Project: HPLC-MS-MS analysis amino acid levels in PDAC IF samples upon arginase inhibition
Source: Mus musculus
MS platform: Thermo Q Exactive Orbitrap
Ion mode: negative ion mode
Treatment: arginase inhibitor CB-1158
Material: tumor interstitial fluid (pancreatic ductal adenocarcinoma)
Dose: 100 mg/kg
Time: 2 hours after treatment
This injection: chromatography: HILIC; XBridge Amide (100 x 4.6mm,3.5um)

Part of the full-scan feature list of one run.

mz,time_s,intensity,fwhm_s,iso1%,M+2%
175.025,720,2.3e4,32,-,-
294.029,720,2.2e4,34,-,-
280.105,720,2.0e4,9,-,-
156.031,720,2.0e4,40,-,-
138.089,722,4.2e5,28,-,-
138.137,722,1.6e5,7,-,-
138.034,722,1.6e5,15,-,-
138.111,722,9.5e4,16,-,-
89.047,722,7.3e4,7,-,-
88.994,722,7.0e4,18,-,-
135.019,722,5.5e4,120,-,-
318.074,722,5.3e4,37,-,-
125.900,722,4.8e4,32,-,-
89.034,722,4.7e4,16,-,-
121.014,722,2.5e4,15,-,-
371.105,722,2.0e4,62,-,-
130.023,723,3.4e4,124,-,-
88.936,723,2.6e4,32,-,-
148.033,723,2.2e4,163,-,-
141.036,723,1.8e4,10,-,-
138.153,726,1.3e5,20,-,-
145.103,726,5.1e4,10,-,-
257.045,726,2.5e4,41,-,-
145.104,728,6.8e4,18,-,-
219.089,728,5.4e4,29,-,-
238.892,728,3.2e4,16,-,-
186.077,728,2.7e4,52,-,-
145.146,728,2.1e4,31,-,-
103.040,729,8.5e5,29,-,-
138.139,729,1.3e5,22,-,-
227.101,729,1.1e5,30,-,-
274.026,729,2.4e4,38,-,-
255.108,729,2.2e4,33,-,-
145.163,729,2.2e4,25,-,-
165.089,729,2.1e4,25,-,-
185.118,729,2.0e4,31,-,-
119.072,729,1.9e4,28,-,-
146.102,730,4.7e5,27,-,-
138.050,730,1.1e5,13,-,-
141.022,730,6.2e4,40,-,-
265.116,730,5.3e4,32,-,-
141.011,730,5.2e4,18,-,-
235.115,730,4.4e4,31,-,-
163.025,730,4.2e4,44,-,-
319.064,730,3.7e4,24,-,-
85.008,730,3.5e4,42,-,-
140.986,730,2.3e4,15,-,-
151.026,730,2.2e4,10,-,-
233.978,730,1.7e4,15,-,-
89.002,732,7.4e4,12,-,-
89.036,732,4.7e4,34,-,-
136.102,732,1.9e4,81,-,-
209.081,733,1.9e4,33,-,-
152.109,735,2.0e5,27,-,-
152.115,735,4.6e4,27,-,-
182.116,735,4.0e4,25,-,-
303.088,735,1.8e4,24,-,-
90.028,736,7.0e5,44,-,-
159.114,736,2.6e5,30,8,-
243.075,736,9.4e4,28,-,-
281.090,736,6.9e4,28,-,-
141.011,736,6.3e4,34,-,-
145.093,736,5.9e4,27,-,-
241.086,736,5.0e4,31,-,-
174.108,736,4.8e4,29,-,-
203.057,736,3.1e4,38,-,-
241.071,736,3.1e4,31,-,-
153.106,736,2.7e4,21,-,-
183.104,736,2.3e4,31,-,-
221.086,736,2.3e4,29,-,-
145.034,736,2.3e4,28,-,-
285.271,736,2.0e4,36,-,-
182.109,738,1.0e5,32,-,-
146.096,738,5.1e4,30,-,-
147.103,738,3.0e4,25,-,-
176.936,738,2.6e4,75,-,-
271.081,738,2.5e4,36,-,-
251.090,739,4.0e4,30,-,-
249.100,739,2.3e4,27,-,-
294.942,739,1.8e4,10,-,-
87.045,742,2.7e4,34,-,-
89.015,744,4.6e4,18,-,-
98.972,745,6.6e5,62,-,-
88.994,745,6.4e4,12,-,-
125.900,745,5.1e4,25,-,-
119.031,745,2.5e4,44,-,-
138.050,747,3.4e4,30,-,-
133.019,750,1.8e4,15,-,-
156.984,751,2.8e4,60,-,-
119.073,751,2.6e4,45,-,-
233.924,754,1.8e4,20,-,-
101.024,757,7.7e5,29,-,-
74.025,757,5.5e5,21,-,-
138.035,757,2.3e4,6,-,-
138.139,757,1.8e4,9,-,-
125.900,759,4.7e4,6,-,-
141.012,760,5.9e4,35,-,-
140.986,760,3.0e4,12,-,-
103.040,762,7.7e5,27,-,-
119.017,766,7.3e5,50,-,-
114.936,766,6.0e4,50,-,-
141.079,768,2.4e4,35,-,-
138.155,768,2.2e4,23,-,-
89.048,769,7.7e4,29,-,-
121.013,769,2.4e4,134,-,-
108.029,773,1.7e4,53,-,-
98.972,776,5.8e5,52,-,-
89.002,776,7.3e4,29,-,-
178.945,776,6.8e4,83,-,-
121.031,776,4.2e4,34,-,-
323.146,776,2.6e4,24,-,-
238.912,776,2.4e4,59,-,-
141.012,777,5.2e4,34,-,-
119.031,777,2.4e4,45,-,-
228.000,779,2.7e4,40,-,-
445.187,779,2.0e4,69,-,-
257.115,779,1.8e4,34,-,-
140.986,780,2.6e4,23,-,-
155.008,780,1.9e4,42,-,-
223.997,780,1.9e4,78,-,-
74.025,782,5.3e5,44,-,-
89.015,782,5.1e4,20,-,-
138.089,782,2.7e4,11,-,-
312.898,782,2.0e4,67,-,-
142.999,783,9.0e4,27,-,-
88.994,783,7.0e4,20,-,-
296.938,783,1.9e4,34,-,-
96.968,785,4.5e4,11,-,-
270.935,785,2.3e4,85,-,-
89.034,786,4.6e4,32,-,-
89.055,788,6.5e4,9,-,-
260.953,788,1.9e4,40,-,-
119.031,789,2.9e4,21,-,-
119.017,791,7.0e5,12,-,-
89.022,791,1.7e5,29,-,-
228.993,791,1.2e5,137,-,-
198.976,791,2.9e4,29,-,-
121.013,791,2.2e4,69,-,-
236.916,792,3.2e4,83,-,-
119.039,794,3.6e4,116,-,-
155.008,794,2.2e4,17,-,-
140.986,797,3.2e4,17,-,-
119.017,798,7.1e5,6,-,-
103.040,800,9.0e5,32,-,-
101.024,802,8.1e5,40,-,-
88.994,802,7.6e4,14,-,-
266.078,802,1.9e4,14,-,-
61.020,803,3.7e4,27,-,-
119.017,805,6.8e5,18,-,-
156.986,805,2.9e4,20,-,-
142.999,806,8.3e4,9,-,-
125.900,808,6.8e4,32,-,-
89.033,808,4.8e4,8,-,-
202.027,808,1.9e4,18,-,-
89.015,809,4.9e4,17,-,-
60.020,809,3.3e4,8,-,-
119.031,809,3.2e4,32,-,-
90.028,811,7.7e5,12,-,-
141.011,811,5.7e4,84,-,-
272.776,811,2.2e4,84,-,-
89.035,814,5.0e4,18,-,-
60.020,814,2.8e4,11,-,-
89.002,815,8.4e4,34,-,-
89.056,815,7.9e4,12,-,-
142.999,817,6.2e4,25,-,-
89.036,818,4.2e4,8,-,-
101.024,820,8.7e5,14,-,-
88.993,820,7.3e4,15,-,-
125.900,820,4.5e4,21,-,-
75.009,821,4.6e5,222,-,-
89.022,821,2.0e5,34,-,-
88.994,824,7.8e4,23,-,-
89.034,824,5.9e4,8,-,-
89.047,826,8.4e4,60,-,-
89.037,826,4.1e4,25,-,-
119.017,829,7.2e5,12,-,-
144.030,829,2.0e4,54,-,-
119.031,831,3.5e4,32,-,-
200.986,831,2.3e4,113,-,-
89.015,832,6.0e4,12,-,-
212.927,834,3.1e4,96,-,-
130.061,834,2.2e4,15,-,-
89.035,835,5.3e4,11,-,-
119.039,835,2.7e4,92,-,-
332.952,835,2.0e4,82,-,-
119.017,840,6.9e5,12,-,-
125.900,840,5.6e4,14,-,-
417.214,840,1.8e4,70,-,-
101.024,843,8.1e5,18,-,-
87.009,843,6.6e5,73,-,-
61.020,844,2.9e4,11,-,-
60.020,846,3.4e4,12,-,-
135.030,849,2.5e4,24,-,-
75.009,850,4.7e5,11,-,-
119.031,850,3.8e4,27,-,-
268.779,852,7.4e4,105,-,-
114.936,852,5.1e4,23,-,-
270.779,854,7.0e4,87,-,-
125.900,854,7.0e4,24,-,-
86.025,854,1.9e4,17,-,-
89.002,855,9.1e4,26,-,-
88.994,855,8.4e4,26,-,-
154.995,857,2.0e4,18,-,-
121.031,860,8.1e4,84,-,-
60.020,860,3.8e4,12,-,-
311.169,860,1.9e4,47,-,-
75.009,861,4.9e5,15,-,-
89.055,861,7.4e4,32,-,-
175.953,861,2.1e4,105,-,-
92.035,863,1.9e5,101,-,-
61.990,864,2.4e4,23,-,-
320.048,866,7.2e4,57,-,-
114.936,866,5.5e4,17,-,-
142.999,866,4.3e4,15,-,-
60.020,866,2.9e4,8,-,-
355.978,867,3.3e4,41,-,-
279.000,867,2.2e4,26,-,-
314.931,867,1.8e4,18,-,-
329.959,867,1.8e4,35,-,-
61.990,869,5.5e4,23,-,-
75.009,873,5.3e5,26,-,-
101.024,875,9.0e5,33,-,-
122.025,875,8.6e4,111,-,-
89.014,878,7.0e4,8,-,-
89.034,878,4.5e4,17,-,-
61.020,881,3.3e4,21,-,-
124.040,882,4.7e5,122,-,-
89.044,885,2.9e4,17,-,-
89.034,887,5.3e4,8,-,-
60.020,887,2.6e4,9,-,-
89.036,889,5.0e4,12,-,-
89.016,892,4.5e4,9,-,-
